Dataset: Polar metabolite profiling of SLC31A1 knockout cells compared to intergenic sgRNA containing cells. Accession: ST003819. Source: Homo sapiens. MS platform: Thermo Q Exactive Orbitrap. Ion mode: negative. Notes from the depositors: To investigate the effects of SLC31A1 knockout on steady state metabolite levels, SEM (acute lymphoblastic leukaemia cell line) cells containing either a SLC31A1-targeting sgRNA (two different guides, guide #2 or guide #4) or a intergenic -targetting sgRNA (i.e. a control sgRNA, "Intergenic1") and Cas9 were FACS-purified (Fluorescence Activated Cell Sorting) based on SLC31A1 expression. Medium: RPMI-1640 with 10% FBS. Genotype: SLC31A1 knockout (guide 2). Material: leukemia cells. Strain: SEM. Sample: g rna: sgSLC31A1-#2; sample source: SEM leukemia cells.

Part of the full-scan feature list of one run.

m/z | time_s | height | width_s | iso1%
106.041 | 31 | 1.6e6 | 5 | 5
94.981 | 65 | 3.8e6 | 24 | -
94.981 | 77 | 3.8e6 | 25 | -
94.981 | 86 | 3.7e6 | 6 | -
885.555 | 92 | 6.1e6 | 10 | 50
788.550 | 92 | 3.6e6 | 14 | 46
484.305 | 93 | 2.9e6 | 9 | 28
654.304 | 94 | 7.3e6 | 9 | 30
284.259 | 94 | 2.0e6 | 9 | 22
312.291 | 94 | 1.8e6 | 8 | 22
339.200 | 98 | 7.6e6 | 13 | -
846.593 | 98 | 2.2e6 | 29 | 53
766.546 | 98 | 2.0e6 | 18 | -
325.184 | 99 | 3.7e7 | 13 | 20
374.245 | 99 | 3.9e6 | 10 | 21
311.169 | 100 | 5.5e7 | 14 | 18
283.264 | 100 | 1.2e7 | 16 | 18
297.153 | 101 | 3.3e7 | 13 | 16
820.575 | 101 | 3.5e6 | 30 | 52
268.983 | 101 | 2.0e6 | 8 | -
281.249 | 101 | 1.8e6 | 16 | 15
848.608 | 101 | 1.7e6 | 37 | 43
255.233 | 103 | 2.1e7 | 14 | 19
352.971 | 103 | 2.4e6 | 13 | 12
309.153 | 103 | 1.7e6 | 9 | -
735.175 | 104 | 9.5e6 | 11 | 47
721.160 | 104 | 7.9e6 | 10 | 38
152.989 | 104 | 5.9e6 | 14 | 10
749.194 | 104 | 5.3e6 | 11 | 40
169.992 | 104 | 3.0e6 | 18 | -
379.006 | 106 | 4.0e8 | 13 | 17
422.996 | 106 | 3.3e8 | 13 | 19
226.018 | 106 | 1.4e8 | 13 | 10
153.997 | 106 | 1.0e8 | 14 | 7
333.014 | 106 | 5.7e7 | 13 | 16
847.006 | 106 | 5.4e7 | 10 | 40
242.013 | 106 | 2.5e7 | 14 | 9
364.986 | 106 | 5.7e6 | 15 | 20
454.968 | 106 | 5.6e6 | 15 | 20
347.034 | 106 | 4.9e6 | 11 | 21
276.987 | 106 | 3.8e6 | 13 | 15
275.979 | 106 | 3.1e6 | 13 | -
180.012 | 106 | 3.0e6 | 14 | -
260.992 | 106 | 2.8e6 | 13 | 11
94.114 | 106 | 2.5e6 | 10 | -
168.966 | 106 | 1.6e6 | 11 | -
306.985 | 107 | 4.2e7 | 13 | 12
350.975 | 107 | 2.8e7 | 13 | 12
332.006 | 107 | 8.8e6 | 13 | -
349.009 | 107 | 6.7e6 | 14 | 16
265.029 | 107 | 4.5e6 | 14 | 13
224.002 | 107 | 2.2e6 | 11 | -
259.984 | 107 | 1.7e6 | 13 | -
420.033 | 107 | 1.7e6 | 14 | -
293.176 | 108 | 2.8e6 | 11 | 22
408.980 | 109 | 2.4e6 | 11 | 17
274.002 | 109 | 1.8e6 | 7 | 19
456.973 | 112 | 1.6e6 | 11 | 22
547.962 | 114 | 3.1e7 | 11 | 25
157.123 | 116 | 5.1e6 | 8 | 9
165.041 | 116 | 1.7e6 | 8 | -
171.139 | 117 | 2.0e6 | 13 | 12
192.049 | 119 | 6.0e6 | 8 | 10
333.092 | 119 | 3.3e6 | 8 | 18
212.012 | 119 | 1.7e6 | 8 | 11
143.108 | 122 | 3.4e6 | 8 | 7
242.176 | 125 | 2.9e6 | 8 | 14
129.092 | 129 | 3.6e6 | 7 | 7
457.053 | 129 | 2.4e6 | 8 | 22
138.020 | 131 | 2.4e6 | 13 | -
94.980 | 132 | 4.3e6 | 20 | -
646.988 | 132 | 3.2e6 | 7 | 29
136.994 | 133 | 2.8e6 | 5 | -
122.007 | 133 | 2.0e6 | 5 | 9
153.023 | 134 | 5.1e6 | 6 | 3
115.076 | 136 | 3.9e6 | 8 | 7
161.989 | 136 | 3.0e6 | 9 | -
199.976 | 138 | 2.4e6 | 13 | -
161.036 | 139 | 4.3e6 | 13 | 9
136.994 | 139 | 3.1e6 | 6 | -
155.986 | 140 | 1.3e7 | 13 | 7
141.983 | 141 | 2.0e6 | 13 | -
138.020 | 146 | 5.9e6 | 10 | -
122.007 | 147 | 4.4e6 | 6 | -
136.994 | 151 | 5.4e6 | 16 | -
94.980 | 154 | 4.7e6 | 27 | -
136.994 | 162 | 5.9e6 | 10 | -
170.001 | 163 | 9.0e6 | 6 | -
147.020 | 167 | 1.1e7 | 86 | -
171.999 | 167 | 3.3e6 | 13 | 12
195.004 | 167 | 2.3e6 | 113 | -
126.012 | 167 | 1.7e6 | 10 | -
261.937 | 167 | 1.7e6 | 13 | 9
194.011 | 169 | 4.1e6 | 109 | -
164.989 | 172 | 3.1e7 | 107 | 8
178.992 | 173 | 2.2e8 | 102 | -
446.971 | 173 | 8.3e7 | 78 | 19
222.982 | 173 | 7.8e7 | 81 | 9
169.992 | 173 | 3.0e7 | 81 | -
161.989 | 173 | 6.8e6 | 38 | -
